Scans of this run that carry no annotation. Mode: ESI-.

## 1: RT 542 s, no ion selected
strong (>30%): 411.0 457.5 487.2 671.6

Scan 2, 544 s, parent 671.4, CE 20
strong (>30%): 325.2 357.0 377.0 387.0 393.0 407.0 418.9 426.9 434.9 439.0 447.0 466.9 487.0 506.9 547.0 550.9 570.9 611.0

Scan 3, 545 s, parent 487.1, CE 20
strong (>30%): 303.0 323.0 343.0 363.0 426.9 441.3 466.9 486.9
medium (5-30%): 299.1 305.0 341.0 367.0 382.9 403.0 406.9 422.9 446.9 487.2

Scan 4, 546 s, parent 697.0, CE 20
strong (>30%): 379.0 389.0 404.9 413.0 448.9 467.0 471.0 472.9 492.9 513.0 532.9 554.9 556.9 572.9 616.9 636.9 676.8 696.9

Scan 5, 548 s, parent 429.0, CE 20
strong (>30%): 428.9
medium (5-30%): 265.0 285.0 299.0 301.0 303.0 305.0 309.0 321.0 323.1 324.9 329.0 341.0 343.0 349.0 368.9 389.0 408.9

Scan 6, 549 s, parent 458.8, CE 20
strong (>30%): 354.9 398.9 418.9 438.9 458.9
medium (5-30%): 305.0 313.0 315.0 319.0 335.0 339.0 351.0 359.0 371.0 379.0 390.9 395.0 440.9

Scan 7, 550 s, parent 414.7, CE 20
strong (>30%): 355.0 395.0 414.9
medium (5-30%): 251.0 266.9 271.0 291.0 307.0 311.0 315.0 329.0 335.0 374.9
weak (<5%): 277.0 298.9 313.0 347.0 351.0

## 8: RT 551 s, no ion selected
strong (>30%): 406.6
medium (5-30%): 560.5

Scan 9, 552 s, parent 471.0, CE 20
strong (>30%): 390.9 430.9 470.9
medium (5-30%): 307.0 319.0 323.0 327.0 343.0 347.0 350.9 365.0 367.0 370.9 383.0 387.0 410.9 450.9 452.9

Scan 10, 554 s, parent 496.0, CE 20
strong (>30%): 199.0 455.9 475.9 496.0
medium (5-30%): 193.0 219.1 239.0 323.0 332.0 347.9 368.0 371.9 376.0 391.9 415.9 435.9 450.2 452.4

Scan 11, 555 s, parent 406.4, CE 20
strong (>30%): 172.1 173.2 186.2 233.0 274.8 283.0 292.9 310.9 317.1 320.9 327.0 336.3 347.0 360.0 367.1 386.9 387.1 406.3

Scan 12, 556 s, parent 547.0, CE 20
strong (>30%): 315.0 343.0 361.0 363.0 382.9 402.9 406.9 427.0 447.0 466.9 486.9 506.9 546.9
medium (5-30%): 299.0 323.0 381.0 422.9 526.9

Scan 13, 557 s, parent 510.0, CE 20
strong (>30%): 450.0 469.9 509.9 510.3
medium (5-30%): 231.0 233.0 306.0 326.0 350.0 358.0 362.0 366.0 386.0 405.9 421.9 429.9 489.9 491.9

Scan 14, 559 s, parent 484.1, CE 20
strong (>30%): 382.2 438.3
medium (5-30%): 311.2 319.9 381.2 382.7 404.0 423.2 423.9 437.3 484.0
weak (<5%): 200.2 312.3 340.0 364.2 380.2 381.7 396.0

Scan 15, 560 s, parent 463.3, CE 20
strong (>30%): 283.3 299.0 462.9 463.2
medium (5-30%): 271.0 317.1 319.0 323.0 339.0 343.0 359.0 362.9 374.9 382.9 399.1 403.0 422.9 442.9

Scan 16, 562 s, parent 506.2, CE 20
strong (>30%): 342.0 460.3 462.2 506.0
medium (5-30%): 302.0 333.1 338.0 346.0 362.0 366.0 380.0 382.0 386.0 405.9 425.9 446.0 466.0 486.0

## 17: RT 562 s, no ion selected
strong (>30%): 567.9
medium (5-30%): 406.9 421.2 463.6 535.3 582.0 642.2 660.1 690.8 852.6 930.7 958.5 974.7 989.1
weak (<5%): 437.0 588.7 700.0 732.0

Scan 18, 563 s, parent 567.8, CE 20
strong (>30%): 283.3
weak (<5%): 133.1 567.4 568.0

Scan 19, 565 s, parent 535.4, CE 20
strong (>30%): 312.3 313.3
medium (5-30%): 225.2 283.2
weak (<5%): 181.2 197.2 326.3 351.0 411.2 415.0 535.0 535.4

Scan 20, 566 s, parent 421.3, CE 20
strong (>30%): 283.3 317.0 341.0 361.0 380.9 400.9 421.0 421.2
medium (5-30%): 301.0 307.2 315.0 321.0 333.0 335.0 337.0 353.0 359.2 361.2

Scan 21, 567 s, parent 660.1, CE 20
strong (>30%): 327.0 455.9 572.0 600.0 640.0 659.9
medium (5-30%): 301.0 321.0 323.1 331.0 405.0 483.9 492.0 495.9 520.0 523.8 579.9 620.0

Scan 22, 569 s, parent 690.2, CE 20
strong (>30%): 119.0 312.3
medium (5-30%): 163.1 312.8 336.1 382.0 389.9 417.9 419.9 426.0 465.9 510.0 522.0 569.9 609.9 629.9 689.9 690.3

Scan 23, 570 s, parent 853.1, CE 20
strong (>30%): 323.0 383.1 393.0 568.9 584.9 589.0 595.1 608.9 752.9 852.8
medium (5-30%): 371.0 419.0 462.9 527.0 628.9 652.9 688.9 813.0

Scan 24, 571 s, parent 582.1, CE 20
strong (>30%): 172.2 305.0 582.0
medium (5-30%): 241.1 298.0 342.0 371.9 374.0 381.9 394.0 404.0 409.3 417.9 437.9 450.0 481.9 522.0 536.3

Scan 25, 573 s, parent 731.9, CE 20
strong (>30%): 374.0 379.1 382.0 420.0 508.0 527.9 551.9 568.0 651.9 671.9 711.9 732.0
medium (5-30%): 464.9 493.9 532.0 566.0 591.9 611.9

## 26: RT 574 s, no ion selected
strong (>30%): 420.0 456.6 975.0
medium (5-30%): 415.5

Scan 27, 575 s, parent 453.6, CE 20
strong (>30%): 397.3 407.2 453.3 454.0
medium (5-30%): 310.0 330.0 334.0 345.9 373.1 373.9 387.3 394.0 396.2 414.0 433.9 435.8
weak (<5%): 329.0 438.1

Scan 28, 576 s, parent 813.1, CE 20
strong (>30%): 400.9 429.1 442.9 538.9 572.9 584.9 587.0 609.0 627.0 628.9 633.0 652.9 752.9
medium (5-30%): 373.0 383.0 416.9 512.9 813.1

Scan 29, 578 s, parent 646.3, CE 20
strong (>30%): 473.2
medium (5-30%): 562.1 630.1
weak (<5%): 329.0 349.0 407.2 432.9 461.9 474.2 501.8 561.1 626.0 645.9 646.2

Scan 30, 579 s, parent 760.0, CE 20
strong (>30%): 313.9 492.1 495.9 555.9 561.6 570.0 574.0 595.9 599.9 639.9 679.9 699.9 759.9
medium (5-30%): 319.0 370.0 391.8 456.0 461.9

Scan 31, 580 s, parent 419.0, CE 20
strong (>30%): 315.0 359.0 378.9 399.0 418.9
medium (5-30%): 172.1 200.1 255.0 267.1 295.0 311.0 319.0 330.9 333.0 335.0 339.0 355.0 419.4

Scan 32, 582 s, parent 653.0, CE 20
strong (>30%): 359.1 379.0 424.9 429.0 446.9 448.9 469.1 477.1 487.0 526.9 528.9 552.9 572.9 589.1 592.9 612.9 632.9 652.9

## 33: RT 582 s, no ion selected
strong (>30%): 431.8 540.1 580.6
medium (5-30%): 426.7

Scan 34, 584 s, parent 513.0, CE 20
strong (>30%): 329.0 339.0 349.0 368.9 413.0 452.9 472.9 492.9 512.9
medium (5-30%): 305.1 309.0 317.0 325.0 341.0 389.0 392.9 409.0 432.9

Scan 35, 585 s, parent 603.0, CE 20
strong (>30%): 502.9 582.9 602.9
medium (5-30%): 355.0 365.0 371.0 379.0 400.9 403.1 438.9 452.9 456.9 462.9 476.9 482.9 522.9 542.9 562.9

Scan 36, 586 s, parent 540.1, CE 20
strong (>30%): 325.2 499.9 520.0 539.9
medium (5-30%): 303.0 336.0 352.1 356.0 399.9 416.0 420.0 440.0 455.9 459.9 475.9 480.0 494.2 540.4

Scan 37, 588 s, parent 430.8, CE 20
strong (>30%): 391.0 430.9
medium (5-30%): 243.1 247.0 267.1 285.1 307.0 311.0 323.0 327.0 331.0 343.0 345.0 366.9 370.9 371.3 410.9 412.9

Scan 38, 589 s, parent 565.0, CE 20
strong (>30%): 361.0 380.9 401.0 421.0 440.9 445.0 464.9 484.9 504.9 564.9
medium (5-30%): 311.0 329.0 341.0 352.9 373.0 461.0 524.9 544.9

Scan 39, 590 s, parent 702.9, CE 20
strong (>30%): 312.3 313.4 314.3 315.3 359.0 368.9 418.9 475.0 478.9 494.9 498.9 539.0 562.9 592.8 602.9 662.9 682.9 702.9

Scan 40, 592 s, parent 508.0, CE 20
strong (>30%): 448.0 487.9 507.9 508.3
medium (5-30%): 231.0 304.0 324.0 344.1 348.0 362.0 364.0 368.0 387.9 402.1 408.0 427.9 462.3 467.9

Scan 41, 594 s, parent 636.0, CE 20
strong (>30%): 491.9 575.9 616.0 635.9
medium (5-30%): 309.1 339.0 367.3 449.9 452.0 472.0 490.0 496.0 515.9 535.9 555.9 595.9 618.0 636.1

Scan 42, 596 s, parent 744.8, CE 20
strong (>30%): 501.0 540.9 584.9 724.9 744.9
medium (5-30%): 345.0 398.9 446.9 454.9 476.9 491.9 505.0 516.9 520.9 644.9 664.9 685.0 704.9

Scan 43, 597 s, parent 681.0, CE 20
strong (>30%): 457.0 476.9 516.9 561.0 581.0 600.9 680.9
medium (5-30%): 339.0 355.0 371.0 373.0 389.0 405.0 426.9 496.9 575.0 620.9 640.9

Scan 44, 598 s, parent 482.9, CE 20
strong (>30%): 319.0 339.0 359.0 422.9 462.9 482.9
medium (5-30%): 299.0 311.0 317.0 335.0 343.0 355.0 357.0 363.0 379.0 383.0 402.9 442.9

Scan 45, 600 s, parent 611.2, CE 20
strong (>30%): 367.0 387.0 407.0 426.9 447.0 466.9 470.9 491.0 530.9 550.9 591.0 610.9
medium (5-30%): 339.0 341.0 464.9 486.9 510.9 570.9

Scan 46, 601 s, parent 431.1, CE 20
strong (>30%): 307.0 371.0 390.9 410.9 430.9
medium (5-30%): 286.9 303.0 305.0 323.0 327.0 331.0 343.0 345.0 346.9 351.0 367.0 412.7 412.9

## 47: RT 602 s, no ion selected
strong (>30%): 421.3

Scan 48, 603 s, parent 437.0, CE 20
strong (>30%): 317.0 332.9 357.0 377.0 396.9 436.9
medium (5-30%): 273.0 293.0 301.0 311.0 313.0 314.9 337.0 352.9 373.0 391.0 416.9 418.9

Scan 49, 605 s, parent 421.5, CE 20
strong (>30%): 298.0 318.0 335.9 340.9 342.0 353.9 362.0 381.9 402.0 421.2
medium (5-30%): 297.2 322.0 333.0 335.0 338.0 357.0 360.9 375.8

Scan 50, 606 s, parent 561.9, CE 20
strong (>30%): 562.0
medium (5-30%): 298.0 305.1 306.1 330.0 358.0 369.9 376.0 397.9 413.9 417.9 437.9 461.9 477.9 481.9 501.9 522.0 541.9

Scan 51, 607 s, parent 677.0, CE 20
strong (>30%): 328.9 372.9 442.9 468.9 472.9 492.9 512.9 556.9 577.0 636.9 656.9 676.9
medium (5-30%): 347.0 452.9 465.0 477.1 536.9 616.9

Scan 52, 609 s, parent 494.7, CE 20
strong (>30%): 351.0 395.0 435.0 454.9 474.9 494.9
medium (5-30%): 303.0 309.0 311.0 331.0 342.9 349.0 355.0 369.0 371.0 375.0 390.9 414.9

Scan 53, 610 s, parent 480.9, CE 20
strong (>30%): 317.0 337.0 357.0 401.0 421.0 440.9 460.9 480.9
medium (5-30%): 297.0 299.0 313.1 315.0 333.0 349.1 353.0 377.0 381.0 396.9

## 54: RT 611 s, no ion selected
strong (>30%): 429.0 579.0 702.0
medium (5-30%): 402.8 406.7 686.7 938.3

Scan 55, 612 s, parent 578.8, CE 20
strong (>30%): 346.9 355.0 374.9 395.0 414.9 452.9 538.9 558.9 578.9
medium (5-30%): 333.0 335.0 391.0 397.0 434.9 454.9 493.0 498.9 518.9

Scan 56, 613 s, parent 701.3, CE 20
strong (>30%): 312.3 313.3
medium (5-30%): 313.7 314.1 343.0
weak (<5%): 139.0 479.0 700.9

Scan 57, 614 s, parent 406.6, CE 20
strong (>30%): 347.0 366.9 386.9 407.0
medium (5-30%): 263.0 283.0 292.9 301.0 303.1 306.9 310.9 319.0 319.5 321.0 323.0 327.0 338.9 342.9

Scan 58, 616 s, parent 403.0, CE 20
strong (>30%): 323.0 363.0 383.0 403.0
medium (5-30%): 231.0 239.0 277.0 298.9 301.0 303.0 315.0 317.0 319.0 335.0 339.0 343.0 354.9 363.4

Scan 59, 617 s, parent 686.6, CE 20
strong (>30%): 279.2 299.1 486.8 502.9 606.9 666.9 686.5 686.9
medium (5-30%): 369.0 423.0 454.9 462.9 485.8 522.9 546.9 566.9 586.9 626.9

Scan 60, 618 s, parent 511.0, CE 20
strong (>30%): 367.0 430.9 450.9 490.9 510.9
medium (5-30%): 307.0 321.0 323.0 327.0 339.0 341.0 343.0 347.0 365.0 385.0 387.0 391.0 470.9

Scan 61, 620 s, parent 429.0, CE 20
strong (>30%): 369.0 389.0 428.9
medium (5-30%): 217.1 265.0 283.0 285.0 301.0 303.1 305.0 309.0 323.0 329.0 345.0 349.0 365.1 384.9 409.0

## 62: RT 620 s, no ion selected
strong (>30%): 489.8 540.0 786.8

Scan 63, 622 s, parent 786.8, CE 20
strong (>30%): 522.9 542.9 560.9 562.9 582.9 602.9 622.9 643.0 686.9 766.9 786.9
medium (5-30%): 495.0 626.9 646.9 666.9 706.9 726.9 746.8

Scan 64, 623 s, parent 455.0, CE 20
strong (>30%): 311.0 331.0 355.0 374.9 394.9 414.9 454.9
medium (5-30%): 291.0 307.0 325.0 328.9 347.0 350.9 367.1 377.0 387.0 409.2 434.9

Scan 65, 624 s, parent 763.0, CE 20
strong (>30%): 333.0 351.0 419.0 443.0 453.0 497.0 512.9 514.9 558.9 578.8 622.9 638.9 682.9 702.8 762.9
medium (5-30%): 431.4 492.9 723.0

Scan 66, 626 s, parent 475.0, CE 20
strong (>30%): 414.9 475.0
medium (5-30%): 214.1 307.0 311.0 319.0 331.0 347.0 351.0 355.0 357.0 363.0 375.0 389.0 390.9 395.0 435.0 454.9

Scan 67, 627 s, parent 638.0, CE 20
strong (>30%): 299.0 319.0 321.0 361.0 413.9 433.9 454.0 557.9 597.9 617.9 637.9
medium (5-30%): 301.0 320.3 341.0 394.0 473.9 517.9 577.9

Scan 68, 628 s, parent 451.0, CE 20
strong (>30%): 307.0 327.0 351.0 371.0 390.9 410.9 430.9 450.9
medium (5-30%): 287.0 298.9 317.0 331.0 345.0 347.0 365.0 387.0 405.2 451.3

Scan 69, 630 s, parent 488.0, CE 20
strong (>30%): 324.0 428.0 447.9 467.9 488.0
medium (5-30%): 302.0 304.0 314.9 318.0 344.0 360.0 364.0 368.0 383.9 385.9 387.9 403.9 408.0

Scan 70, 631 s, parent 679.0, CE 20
strong (>30%): 395.0 415.0 454.9 474.9 514.9 558.9 638.9 658.9 678.9
medium (5-30%): 306.9 311.0 437.0 492.9 518.9 534.9 554.9 578.9 618.9

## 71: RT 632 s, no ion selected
strong (>30%): 479.4 736.7 760.7
medium (5-30%): 405.0

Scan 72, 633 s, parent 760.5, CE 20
strong (>30%): 253.2 327.2 450.2 760.4
medium (5-30%): 196.0 213.6 253.5 255.2 283.2 309.1 327.6 409.2 432.2 436.0 436.2 524.2 641.0 740.9

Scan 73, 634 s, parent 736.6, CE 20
strong (>30%): 513.0 534.9 570.9 583.0 636.9 736.9
medium (5-30%): 316.9 363.5 395.0 441.1 444.8 458.9 466.8 473.2 524.9 531.0 532.9 616.9

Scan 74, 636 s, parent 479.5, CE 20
strong (>30%): 405.2 405.7 459.9 479.3
medium (5-30%): 152.9 313.0 314.9 316.0 333.2 336.0 355.0 358.9 360.0 387.3 393.9 400.0 420.0 435.2

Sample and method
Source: Mus musculus
Mass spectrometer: ABI Sciex 5500 QTrap
This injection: genotype: Gpx4 knockout; method: precursor scan 283, negative mode, C18; time: embryonic day 18.5; material: embryonic eye lens; sample source: Eye lens tissue; chromatography: Reversed phase; Thermo Accucore C18 (100 x 4.6mm, 2um)
Data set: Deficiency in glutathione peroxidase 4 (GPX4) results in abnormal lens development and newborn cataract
